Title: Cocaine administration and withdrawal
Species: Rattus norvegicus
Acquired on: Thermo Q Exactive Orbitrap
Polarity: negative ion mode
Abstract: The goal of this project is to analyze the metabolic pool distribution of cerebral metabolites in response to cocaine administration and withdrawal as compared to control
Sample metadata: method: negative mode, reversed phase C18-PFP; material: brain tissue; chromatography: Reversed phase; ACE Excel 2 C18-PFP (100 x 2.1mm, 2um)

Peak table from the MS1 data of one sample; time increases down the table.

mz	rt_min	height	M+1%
213.1	4.87	3.9e4	16
693.5	4.87	2.2e4	32
337.3	4.87	2.1e4	-
197.1	4.87	6.1e3	-
239.1	4.88	1.0e4	-
477.3	4.88	6.9e3	-
455.3	4.89	2.4e4	37
287.3	4.89	2.3e4	20
383.2	4.89	9.8e3	-
859.9	4.89	9.5e3	-
180.3	4.89	6.8e3	-
348.3	4.89	6.8e3	-
431.4	4.89	5.8e3	-
229.0	4.89	2.4e4	21
394.3	4.89	1.7e4	-
481.0	4.89	1.5e4	-
395.3	4.89	7.6e3	-
502.8	4.89	7.6e3	-
386.3	4.89	6.1e3	-
520.4	4.90	1.4e4	-
380.1	4.90	1.3e4	-
491.3	4.90	1.1e4	-
298.3	4.90	9.3e3	-
837.7	4.90	6.9e3	-
237.1	4.90	6.7e3	-
381.2	4.91	3.3e4	30
380.4	4.91	2.3e4	-
236.2	4.91	2.0e4	-
257.2	4.91	1.7e4	19
195.1	4.91	1.6e4	-
324.5	4.91	1.0e4	-
788.9	4.91	8.5e3	-
805.8	4.91	7.9e3	-
286.7	4.91	7.5e3	-
667.4	4.91	6.5e3	-
335.3	4.91	1.8e4	-
281.3	4.91	1.7e4	-
187.2	4.91	1.7e4	-
101.0	4.91	1.3e4	-
260.1	4.91	1.2e4	-
307.3	4.91	1.2e4	-
926.2	4.91	1.1e4	-
704.4	4.91	6.7e3	-
295.2	4.91	6.2e3	-
433.4	4.92	8.6e3	43
563.3	4.92	7.7e3	51
964.6	4.92	7.0e3	-
355.2	4.92	6.0e3	-
311.3	4.93	2.3e4	34
183.1	4.93	1.6e4	-
535.5	4.93	1.2e4	47
975.5	4.93	8.0e3	-
565.3	4.93	6.9e3	41
483.2	4.93	6.6e3	-
390.3	4.93	5.8e3	-
376.3	4.93	3.3e4	38
297.2	4.93	1.2e4	-
299.2	4.93	7.8e3	-
391.1	4.93	7.5e3	-
431.4	4.94	7.4e3	-
250.4	4.95	2.2e4	-
309.2	4.95	1.3e4	-
487.4	4.95	8.1e3	-
371.2	4.95	7.0e3	-
264.4	4.95	5.7e3	-
253.2	4.96	1.6e4	23
265.2	4.96	1.6e4	-
339.3	4.97	1.8e4	27
319.3	4.97	1.8e4	24
457.3	4.97	6.4e3	-
399.2	4.97	1.7e4	-
301.2	4.97	1.2e4	-
207.1	4.97	1.2e4	-
344.3	4.97	1.0e4	-
412.9	4.98	2.6e4	-
449.2	4.98	2.2e4	43
400.4	4.98	1.1e4	-
389.2	4.98	8.9e3	-
519.2	4.99	2.5e4	-
248.2	4.99	2.2e4	-
475.2	4.99	1.8e4	30
325.3	4.99	1.6e4	-
536.4	4.99	1.5e4	38
602.3	4.99	1.3e4	-
359.2	4.99	1.2e4	-
277.2	4.99	1.2e4	-
291.2	4.99	6.4e3	-
517.4	4.99	6.3e3	-
958.4	4.99	6.0e3	72
263.2	4.99	6.0e3	-
278.3	4.99	5.7e3	-
422.3	5.00	3.3e4	-
195.1	5.00	2.4e4	19
343.4	5.00	2.3e4	-
579.8	5.00	7.5e3	-
572.5	5.00	6.7e3	-
475.5	5.00	6.0e3	-
486.4	5.00	5.7e3	-
521.3	5.00	5.6e3	-
781.4	5.00	3.4e4	35
401.3	5.00	3.3e4	35
464.3	5.00	2.6e4	-
510.6	5.00	2.4e4	33
466.4	5.00	8.4e3	-
287.1	5.00	7.9e3	-
760.1	5.00	7.1e3	-
847.1	5.00	6.9e3	-
594.5	5.00	6.8e3	57
784.3	5.00	6.7e3	-
634.4	5.00	6.5e3	-
804.6	5.00	6.4e3	-
900.3	5.00	6.0e3	-
504.3	5.00	5.7e3	-
760.9	5.00	5.6e3	-
809.5	5.01	3.6e4	52
538.9	5.01	2.1e4	-
999.1	5.01	2.0e4	-
444.3	5.01	1.1e4	-
915.2	5.01	1.0e4	47
446.3	5.01	9.3e3	-
257.2	5.02	3.9e4	15
943.4	5.02	3.1e4	68
292.1	5.02	2.9e4	-
921.2	5.02	2.7e4	36
453.1	5.02	2.7e4	-
513.1	5.02	2.4e4	-
539.2	5.02	2.1e4	-
355.3	5.02	1.9e4	30
596.9	5.02	1.7e4	-
903.4	5.02	1.3e4	-
473.0	5.02	1.2e4	-
575.1	5.02	1.1e4	41
505.1	5.02	1.0e4	-
268.4	5.02	9.5e3	-
553.0	5.02	9.1e3	-
383.3	5.02	8.7e3	-
908.1	5.02	8.2e3	-
955.8	5.02	8.1e3	-
964.1	5.02	7.5e3	-
979.8	5.02	7.2e3	-
700.3	5.02	6.9e3	-
443.3	5.02	6.9e3	-
746.7	5.02	6.4e3	-
702.6	5.02	5.6e3	-
873.2	5.02	2.3e4	-
239.2	5.02	2.2e4	-
215.2	5.02	2.2e4	-
313.3	5.02	1.7e4	-
429.3	5.02	1.7e4	40
217.2	5.02	9.9e3	-
618.8	5.02	8.7e3	-
557.2	5.02	8.6e3	-
532.1	5.02	7.8e3	-
571.2	5.02	7.7e3	-
879.4	5.02	7.6e3	-
619.6	5.02	6.6e3	-
593.5	5.02	6.3e3	-
862.7	5.02	5.6e3	-
447.3	5.03	2.5e4	36
341.2	5.03	2.5e4	30
211.2	5.03	1.9e4	-
299.0	5.03	1.6e4	-
127.1	5.03	8.6e3	-
552.3	5.03	8.2e3	-
533.2	5.03	7.3e3	-
372.5	5.03	6.0e3	-
905.0	5.03	6.0e3	84
227.2	5.04	3.9e4	23
285.1	5.04	3.0e4	-
235.2	5.04	2.8e4	-
449.2	5.04	2.2e4	-
195.0	5.04	1.8e4	-
335.2	5.04	1.7e4	-
284.4	5.04	1.4e4	-
512.4	5.04	8.7e3	-
540.1	5.04	6.7e3	56
509.4	5.05	1.4e4	-
266.5	5.05	1.0e4	-
289.0	5.05	9.9e3	-
850.9	5.05	8.5e3	-
476.7	5.05	7.9e3	-
349.2	5.05	5.7e3	-
607.5	5.05	2.1e4	-
971.3	5.05	1.2e4	38
498.9	5.05	1.1e4	-
531.2	5.05	9.5e3	-
773.5	5.05	8.7e3	-
721.1	5.05	8.3e3	-
827.1	5.05	7.8e3	51
605.4	5.05	7.2e3	61
471.3	5.05	5.9e3	-
230.2	5.06	1.5e4	-
560.5	5.06	7.7e3	-
326.4	5.06	6.2e3	-
386.4	5.06	6.2e3	-
206.4	5.07	1.4e4	-
353.2	5.07	1.1e4	-
939.3	5.07	8.6e3	-
907.1	5.07	7.7e3	-
459.3	5.07	7.0e3	-
500.4	5.07	6.3e3	-
505.4	5.07	6.2e3	-
992.4	5.07	6.0e3	-
981.2	5.07	5.6e3	58
185.1	5.08	2.5e4	-
883.2	5.08	2.3e4	-
440.8	5.08	7.8e3	-
149.1	5.08	7.8e3	-
419.1	5.08	7.7e3	-
397.3	5.08	7.7e3	-
930.4	5.08	6.7e3	84
436.4	5.08	6.6e3	-
975.5	5.08	6.5e3	-
572.4	5.08	6.4e3	-
712.4	5.08	5.9e3	-
361.1	5.08	2.0e4	26
385.3	5.08	1.4e4	-
370.4	5.08	8.3e3	-
789.5	5.08	7.5e3	-
849.6	5.08	7.4e3	-
258.2	5.08	6.2e3	-
339.3	5.09	9.1e3	-
631.3	5.09	6.6e3	-
633.4	5.09	6.1e3	-
677.0	5.09	6.1e3	-
209.2	5.10	2.0e4	-
479.3	5.10	1.5e4	38
517.3	5.10	1.2e4	54
357.0	5.10	1.0e4	-
375.3	5.10	1.0e4	-
412.3	5.10	9.9e3	-
970.7	5.10	9.0e3	-
834.1	5.10	8.0e3	-
738.4	5.10	5.9e3	-
265.3	5.11	3.1e4	-
501.4	5.11	9.1e3	-
698.2	5.11	7.7e3	-
473.4	5.11	5.7e3	-
261.2	5.11	5.7e3	-
315.3	5.11	3.3e4	-
922.7	5.11	6.6e3	-
778.4	5.11	5.9e3	-
301.0	5.12	2.5e4	33
463.1	5.12	2.3e4	-
421.0	5.12	1.1e4	-
740.3	5.12	1.1e4	-
956.0	5.12	6.7e3	-
526.6	5.12	6.5e3	-
998.9	5.12	6.2e3	-
329.3	5.13	1.4e4	-
808.8	5.13	1.2e4	-
703.1	5.13	1.1e4	-
746.8	5.13	8.9e3	-
432.3	5.13	7.9e3	-
860.3	5.13	7.3e3	-
884.0	5.13	5.7e3	-
673.4	5.13	5.6e3	-
829.1	5.13	5.6e3	-
337.2	5.13	3.3e4	21
679.4	5.13	2.9e4	28
498.3	5.13	2.4e4	-
288.1	5.13	2.0e4	-
784.9	5.13	1.3e4	63
233.2	5.13	1.0e4	-
726.6	5.13	9.3e3	-
354.3	5.13	7.6e3	-
289.2	5.13	6.9e3	-
993.3	5.13	6.9e3	97
460.4	5.13	6.4e3	-
965.1	5.13	6.3e3	-
978.1	5.13	5.6e3	-
290.2	5.14	3.5e4	-
479.4	5.14	1.6e4	-
701.2	5.14	1.3e4	-
400.3	5.14	1.2e4	-
952.4	5.14	1.0e4	50
493.2	5.14	1.0e4	-
954.5	5.14	9.4e3	-
807.0	5.14	8.5e3	-
220.6	5.14	8.3e3	-
893.5	5.14	7.4e3	-
886.3	5.14	6.8e3	-
722.8	5.14	5.7e3	-
448.4	5.15	3.3e4	38
740.7	5.15	2.3e4	-
305.3	5.15	1.8e4	-
416.2	5.15	1.2e4	-
430.2	5.15	8.6e3	-
951.4	5.15	7.9e3	-
408.3	5.15	7.1e3	-
714.6	5.15	6.6e3	-
777.3	5.15	6.4e3	-
973.0	5.15	6.0e3	-
439.1	5.15	5.9e3	-
319.3	5.15	3.5e4	-
457.3	5.15	2.9e4	42
402.2	5.15	2.2e4	-
515.2	5.15	1.1e4	-
266.3	5.15	8.5e3	-
580.7	5.15	8.3e3	-
959.2	5.15	8.2e3	-
475.0	5.16	2.4e4	41
268.5	5.16	1.9e4	-
399.3	5.16	1.7e4	-
956.8	5.16	1.7e4	-
974.4	5.16	1.7e4	-
381.3	5.16	1.3e4	-
294.2	5.16	1.1e4	-
871.2	5.16	8.2e3	-
744.2	5.16	8.0e3	45
615.1	5.16	7.2e3	-
816.5	5.16	7.1e3	-
506.2	5.16	7.0e3	-
674.1	5.16	6.4e3	-
927.8	5.16	5.9e3	-
470.7	5.17	2.8e4	41
398.4	5.17	2.2e4	-
203.2	5.17	1.5e4	-
292.3	5.17	1.5e4	-
938.8	5.17	1.3e4	-
336.4	5.17	1.1e4	-
720.7	5.17	8.5e3	-
808.3	5.17	7.3e3	-
551.4	5.17	7.1e3	-
856.5	5.17	6.6e3	-
977.6	5.17	6.4e3	-
407.1	5.17	6.0e3	-
357.3	5.17	1.5e4	-
411.3	5.17	9.6e3	-
386.3	5.17	9.4e3	-
821.3	5.17	7.8e3	-
579.2	5.17	6.3e3	-
426.2	5.17	6.0e3	-
766.0	5.17	5.7e3	-
569.4	5.17	5.6e3	-
263.2	5.18	2.6e4	-
766.6	5.18	2.5e4	-
705.1	5.18	2.0e4	-
810.5	5.18	2.0e4	39
939.2	5.18	1.8e4	-
129.1	5.18	1.4e4	-
384.5	5.18	1.4e4	-
933.1	5.18	1.3e4	-
280.7	5.18	9.9e3	-
431.4	5.18	8.2e3	-
342.7	5.18	7.0e3	-
743.0	5.18	6.9e3	-
854.3	5.18	6.3e3	-
806.5	5.18	6.3e3	-
512.4	5.18	6.2e3	-
414.4	5.18	6.2e3	-
788.5	5.18	6.1e3	-
921.7	5.18	6.0e3	-
872.6	5.19	3.1e4	-
427.8	5.19	2.6e4	-
235.2	5.19	1.4e4	-
385.2	5.19	1.3e4	-
418.2	5.19	9.9e3	-
822.1	5.19	8.2e3	-
741.3	5.19	6.9e3	-
911.4	5.19	6.9e3	-
764.5	5.19	6.6e3	-
780.6	5.19	6.4e3	-
770.7	5.19	6.0e3	-
417.2	5.19	1.9e4	-
370.3	5.19	1.8e4	-
291.2	5.19	1.7e4	-
262.2	5.19	1.1e4	-
978.0	5.19	9.4e3	-
289.2	5.19	9.0e3	-
832.0	5.19	8.4e3	-
489.2	5.19	6.0e3	-
163.1	5.19	5.7e3	-
979.0	5.20	1.5e4	-
902.4	5.20	1.5e4	-
541.4	5.20	1.4e4	-
916.0	5.20	9.6e3	46
438.3	5.20	9.0e3	-
405.1	5.20	7.7e3	-
517.3	5.20	7.2e3	-
861.4	5.20	6.3e3	-
954.2	5.20	6.1e3	94
277.3	5.21	3.2e4	-
387.2	5.21	1.4e4	-
905.3	5.21	1.1e4	-
959.5	5.21	1.0e4	-
310.3	5.21	1.0e4	-
453.3	5.21	8.3e3	-
910.4	5.21	7.2e3	-
466.4	5.21	6.8e3	-
312.6	5.21	6.7e3	-
406.4	5.21	6.6e3	-
529.2	5.21	6.5e3	-
797.6	5.21	6.0e3	-
883.2	5.21	5.9e3	-
356.8	5.21	3.8e4	-
243.2	5.21	2.4e4	-
461.3	5.21	2.2e4	-
195.2	5.21	8.6e3	-
824.0	5.21	8.3e3	68
